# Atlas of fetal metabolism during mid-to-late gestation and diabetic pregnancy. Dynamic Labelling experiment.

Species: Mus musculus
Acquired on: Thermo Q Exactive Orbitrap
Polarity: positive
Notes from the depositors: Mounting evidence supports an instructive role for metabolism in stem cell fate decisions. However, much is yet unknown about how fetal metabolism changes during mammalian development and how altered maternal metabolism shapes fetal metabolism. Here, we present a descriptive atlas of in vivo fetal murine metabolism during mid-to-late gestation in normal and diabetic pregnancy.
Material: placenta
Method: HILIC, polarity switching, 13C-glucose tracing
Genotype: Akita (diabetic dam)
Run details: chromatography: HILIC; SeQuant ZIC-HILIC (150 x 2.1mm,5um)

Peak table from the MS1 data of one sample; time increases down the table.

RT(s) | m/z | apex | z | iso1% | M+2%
209 | 302.1584 | 8.6e3 | - | - | -
209 | 229.1175 | 8.1e3 | - | - | -
209 | 135.0026 | 6.2e3 | - | - | -
209 | 258.1073 | 5.4e3 | - | - | -
212 | 275.1672 | 6.7e3 | - | - | -
212 | 228.1334 | 4.8e3 | - | - | -
215 | 252.0537 | 9.2e3 | - | - | -
218 | 139.0419 | 2.0e4 | - | - | -
218 | 294.1533 | 9.1e3 | - | - | -
218 | 121.0316 | 7.5e3 | - | - | -
218 | 208.0963 | 5.1e3 | - | - | -
218 | 193.1047 | 4.5e3 | - | - | -
218 | 356.8541 | 4.5e3 | - | - | -
221 | 319.1386 | 6.7e4 | 1 | 18 | -
221 | 291.0477 | 2.0e4 | - | - | -
221 | 74.0605 | 1.5e4 | - | - | -
221 | 137.0586 | 9.3e3 | - | - | -
221 | 100.0217 | 7.2e3 | - | - | -
221 | 372.8281 | 6.0e3 | - | - | -
221 | 218.1223 | 5.5e3 | - | - | -
224 | 179.0479 | 8.7e4 | - | - | -
224 | 162.0214 | 4.8e4 | - | - | -
224 | 125.0819 | 2.1e4 | - | - | -
224 | 76.0397 | 1.2e4 | - | - | -
224 | 121.0282 | 9.9e3 | - | - | -
224 | 330.0581 | 8.2e3 | - | - | -
224 | 118.0498 | 8.0e3 | - | - | -
224 | 232.1282 | 7.9e3 | - | - | -
224 | 209.1026 | 5.1e3 | - | - | -
228 | 131.0487 | 5.2e4 | - | - | -
228 | 231.1070 | 4.4e4 | - | - | -
228 | 136.0478 | 4.3e4 | - | - | -
228 | 192.1012 | 3.9e4 | - | - | -
228 | 114.0628 | 3.1e4 | - | - | -
228 | 120.0759 | 2.2e4 | - | - | -
228 | 111.0554 | 2.0e4 | - | - | -
228 | 206.1016 | 2.0e4 | - | - | -
228 | 218.1291 | 1.8e4 | - | - | -
228 | 362.0840 | 1.2e4 | - | - | -
228 | 310.1383 | 1.2e4 | - | - | -
